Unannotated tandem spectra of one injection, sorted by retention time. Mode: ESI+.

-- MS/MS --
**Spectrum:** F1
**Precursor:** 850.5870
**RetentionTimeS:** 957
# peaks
234.1543=100
312.2696=71
828.8854=62
338.9701=52
578.4412=52
822.5223=48
809.4229=38
830.3108=33
563.3812=28
781.5305=28
828.5564=25
649.9366=23
564.3753=22
612.9146=22
463.2963=21
505.3505=21
512.3098=21
787.4731=21
569.8032=20
809.0357=20
244.1598=19
593.4722=19
706.4252=19
708.6962=19
737.4839=19
836.8577=19

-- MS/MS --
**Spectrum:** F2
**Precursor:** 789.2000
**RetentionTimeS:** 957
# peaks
789.1987=100
400.1387=9
744.4581=5
507.3660=5
267.1250=4
598.2931=4
663.8597=3
703.4260=3
707.2910=3
214.9859=3
689.4532=3
716.2876=3

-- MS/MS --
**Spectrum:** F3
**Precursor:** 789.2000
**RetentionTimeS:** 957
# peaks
789.2037=100
781.3728=5
593.5051=5
568.4720=5
233.1827=4
770.5435=4
773.2480=4
277.9229=3
619.4473=3
769.8466=3
503.3877=3
770.1860=3
376.3141=3
568.0170=3
785.3746=3
532.2711=3
762.5302=3
305.2544=2
636.8685=2
380.9880=2
501.0360=2

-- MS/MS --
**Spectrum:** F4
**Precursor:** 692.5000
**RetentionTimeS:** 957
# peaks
581.5696=100
224.1483=98
175.1305=83
433.4456=78
243.1552=61
334.9830=59
335.1727=54
464.9670=46
351.1470=43
406.1144=43
486.3529=43
564.9686=41
625.3137=41
641.3787=41
651.4597=41
652.4785=41
536.5537=39
637.5069=39
687.9964=39

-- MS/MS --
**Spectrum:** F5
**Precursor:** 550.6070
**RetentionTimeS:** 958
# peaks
239.2385=100
482.1030=90
384.1922=71
228.9712=54
256.2619=52
352.2811=50
496.2935=48
288.1272=42
87.0441=40
245.1081=40
361.9303=38

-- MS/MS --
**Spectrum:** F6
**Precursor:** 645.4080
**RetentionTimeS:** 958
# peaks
425.2166=100
561.4157=73
505.6046=58
357.1483=42
491.2908=41
444.2427=38
425.1683=36
283.0538=31
511.3532=28
561.3838=28

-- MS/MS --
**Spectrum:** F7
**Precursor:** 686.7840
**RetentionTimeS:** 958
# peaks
686.7923=100
555.0392=6
682.2979=5
277.0852=5
497.8514=5
73.0294=5
183.1792=5
267.2378=4
651.5320=4
671.6644=4
602.1497=4

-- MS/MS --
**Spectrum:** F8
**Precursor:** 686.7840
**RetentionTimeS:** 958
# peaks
505.3264=100
392.2364=74
336.1412=50
551.1597=49
600.0963=44
670.7030=44
578.9874=38
486.8339=37
471.2126=35
475.7994=34
345.9120=32
211.2351=29
568.5525=29
268.2307=28
333.1383=28
175.1313=26
296.9953=26
619.0047=26

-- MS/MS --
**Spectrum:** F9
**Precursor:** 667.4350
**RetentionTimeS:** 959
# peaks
667.4434=100
401.8880=9
345.2066=5
605.7814=5
423.3376=5
502.3362=4
222.0843=4
480.4556=4
181.0510=4
298.2990=4
578.5977=4
633.8409=4
185.0913=3
243.9435=3
530.9775=3
657.6469=3
394.9824=3
648.9469=3

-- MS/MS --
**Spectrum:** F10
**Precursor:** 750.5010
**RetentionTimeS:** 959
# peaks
750.5069=100
709.9955=13
493.0901=11
746.0682=7
654.9040=6
664.4609=5
167.1825=5
651.9565=5
311.3315=5
210.1520=4
526.5809=4
417.1226=4
525.3385=4
564.3663=4
485.6538=4
719.0044=4
497.2648=3
224.1584=3
354.0233=3

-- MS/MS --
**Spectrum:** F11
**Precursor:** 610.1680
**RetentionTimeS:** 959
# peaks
355.0714=100
356.0682=21
281.0515=17
267.0100=16
222.0865=12
147.0776=12
221.0843=11
356.0836=10
451.1744=7
189.0235=6
489.0260=6
231.0034=5
342.9856=5
543.0643=5
440.8949=4
355.1841=4
283.0515=4
355.0487=4
282.0582=3
416.0327=3
489.0595=3
209.0096=3
265.0119=3
350.3499=3
371.1024=3
147.0636=3
185.0291=3
244.1555=3

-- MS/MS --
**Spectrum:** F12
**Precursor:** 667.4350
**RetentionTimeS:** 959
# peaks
623.2374=100
313.7000=74
639.3843=61
331.2742=49
149.0978=47
267.0023=47
291.1816=47
619.4098=47
578.9015=45
116.0725=39
433.7403=39
186.9936=37
452.9499=37
488.2016=37

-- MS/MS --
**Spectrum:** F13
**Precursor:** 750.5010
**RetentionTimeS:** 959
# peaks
750.5038=100
280.8537=20
704.4582=19
185.1200=19
512.6725=13
375.2346=12
687.4327=10
467.3225=10
552.6974=9
746.7083=8
165.9222=6
227.0337=6
494.3888=6
729.2299=6
286.8634=6
419.1987=6
707.2736=6
169.1972=5
287.7213=5
484.9979=5
522.3953=5
642.7276=5
721.1700=5
736.7365=5
381.2448=4
455.4338=4
343.2227=4
552.3520=4

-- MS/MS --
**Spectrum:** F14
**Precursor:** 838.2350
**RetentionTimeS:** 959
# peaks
838.2361=100
544.0843=5
805.1047=5
463.3336=4
567.2117=4
644.8135=4
177.0227=3
608.8876=3
793.2088=3
656.2155=3
740.1198=3
791.6923=3
804.1797=3

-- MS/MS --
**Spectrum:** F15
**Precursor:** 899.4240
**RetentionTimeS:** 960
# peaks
882.5736=100
531.2886=97
837.5720=91
439.3174=88
631.4241=79
831.7305=76
723.4813=73
604.4024=70
311.1859=64
372.0254=64
841.5477=64
616.0786=61
757.8916=61
850.5470=61
310.2289=58
680.4605=58
757.1526=58
403.2525=55
737.4393=55

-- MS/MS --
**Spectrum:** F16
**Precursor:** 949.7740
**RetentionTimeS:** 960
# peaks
949.7695=100
385.0325=14
852.5714=12
503.2853=12
819.2373=11
263.1208=8
747.5425=8
633.5094=7
921.2758=6
638.6406=5
591.7222=5
905.7983=5

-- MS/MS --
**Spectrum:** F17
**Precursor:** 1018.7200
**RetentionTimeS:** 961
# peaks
1018.7106=100
846.3136=12
792.3932=7
585.5552=5
845.9289=4
885.4664=4
758.0161=3
865.5903=3
589.3934=3
703.0447=3
773.5076=3
914.0057=3
436.5187=3
189.0435=3
725.8251=3
725.9353=3
777.7193=3
899.3569=3
946.8871=3

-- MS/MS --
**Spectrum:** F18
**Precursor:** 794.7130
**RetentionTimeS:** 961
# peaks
794.7111=100
212.1675=12
623.9093=12
594.8818=9
551.2939=9
775.8427=8
452.2943=7
666.8903=6
117.0864=5
449.0047=5
624.9850=5
751.4510=5
781.0019=5

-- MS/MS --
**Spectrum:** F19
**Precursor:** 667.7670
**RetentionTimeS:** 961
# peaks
309.2199=100
239.1556=64
311.2960=61
466.4393=52
355.0747=51
431.0021=43
330.2715=38
363.1731=34
413.0419=34
650.5618=31
279.0527=29
498.4717=29
518.3262=29
533.7770=29
627.6066=29

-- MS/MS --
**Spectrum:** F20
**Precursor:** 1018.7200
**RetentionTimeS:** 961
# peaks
1018.7114=100
557.4889=5
881.4915=5
504.3272=4
595.9649=4
856.4975=4
880.6263=4
935.7891=4
685.3812=4
802.0645=3
982.7333=3
575.3010=3
934.4166=3
973.3464=3
862.6100=3
979.0980=3

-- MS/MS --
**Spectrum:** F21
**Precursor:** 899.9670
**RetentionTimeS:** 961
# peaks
657.4039=100
736.8556=41
659.6198=34
789.8643=34
389.2609=33
223.1405=31
782.0478=30
404.0351=28
582.8883=28
892.0146=25
173.1177=24
299.1458=24
704.2796=24
859.9434=24
391.2206=23
646.4509=23
175.1367=22
233.1756=22
301.7033=22
783.4929=22
872.5615=22

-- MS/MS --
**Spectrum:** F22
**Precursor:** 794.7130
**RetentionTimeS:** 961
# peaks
794.7121=100
621.4611=8
710.5473=7
524.2256=6
233.1881=6
289.0316=6
537.1667=5
759.5831=5
726.9743=5
591.9206=5
86.0600=5
703.3757=5
768.4789=5
408.0629=4
100.1188=4
750.4404=4
118.0930=4
354.0103=4
646.6974=4
710.4406=4
713.9643=4

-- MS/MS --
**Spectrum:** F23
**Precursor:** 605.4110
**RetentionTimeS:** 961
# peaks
121.9569=100
578.5021=58
479.1307=45
565.4891=44
152.0972=38
433.1311=38
349.2356=36
417.3442=35
249.0326=33
417.0669=33
545.1660=33

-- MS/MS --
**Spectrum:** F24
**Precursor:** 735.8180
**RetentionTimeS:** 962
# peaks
694.2545=100
74.0984=61
375.2392=56
273.0968=51
369.2760=51
584.2323=51
523.4753=49
654.9765=49
123.9407=46
118.0544=44
298.2612=44
583.8254=44

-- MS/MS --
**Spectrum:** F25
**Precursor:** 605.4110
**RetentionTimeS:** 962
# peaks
495.2705=100
325.0042=96
368.1086=83
224.9478=53
437.2078=53
288.9574=47
283.2686=45
368.7073=40
333.1375=38
556.0658=36
567.5148=36
229.1070=34
245.1198=34
347.1202=34
401.9964=34
561.1447=34

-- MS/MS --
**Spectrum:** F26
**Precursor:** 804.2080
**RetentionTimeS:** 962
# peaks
804.2020=100
227.0931=16
723.9635=16
758.3438=14
376.0006=14
442.2957=14
443.1683=14
185.1394=13
721.9478=13
729.5579=13
206.0445=12
243.9428=12
592.3428=11

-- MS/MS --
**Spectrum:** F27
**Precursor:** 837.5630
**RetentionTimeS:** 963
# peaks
685.2182=100
448.3002=67
377.9099=62
216.9230=50
687.4570=46
701.8033=46
758.3358=46
800.9907=42
269.7253=38
357.0730=38
497.8775=38
766.4930=38
782.5457=38
820.7872=37
222.0843=35
430.0864=35

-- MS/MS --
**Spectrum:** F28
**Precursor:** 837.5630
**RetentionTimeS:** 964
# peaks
837.5661=100
818.9847=19
686.5299=5
814.8495=5
559.5465=5
760.8511=5
796.9529=4
766.1892=4
796.9803=4
616.6091=4
518.4941=4
707.0867=3
809.5363=3
477.5724=3
117.0953=3
429.9888=3
750.5671=3
770.5563=3
469.3510=3
830.9370=3
210.0289=3
373.1034=3
728.6630=3
567.0894=3

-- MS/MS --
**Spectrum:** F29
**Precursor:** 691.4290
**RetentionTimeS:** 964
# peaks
511.8386=100
542.7023=76
619.6476=76
417.2738=74
349.2599=65
496.8368=65
671.1802=65
646.2271=62
369.2406=59
635.2352=59
664.3539=59
483.3585=53
629.0937=53
654.4382=53

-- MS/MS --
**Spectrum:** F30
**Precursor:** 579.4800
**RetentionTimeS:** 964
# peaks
172.0972=100
539.5002=89
347.2707=87
321.2105=81
283.2011=64
155.1757=49
454.3373=49
351.0814=47
411.0215=47
137.1338=45
302.1595=40
444.1305=40

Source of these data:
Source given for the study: cover crops
Preparation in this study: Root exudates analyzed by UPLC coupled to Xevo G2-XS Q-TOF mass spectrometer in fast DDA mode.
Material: root exudate
Title: CoverCrop RootExudates LCMS/MS DDA
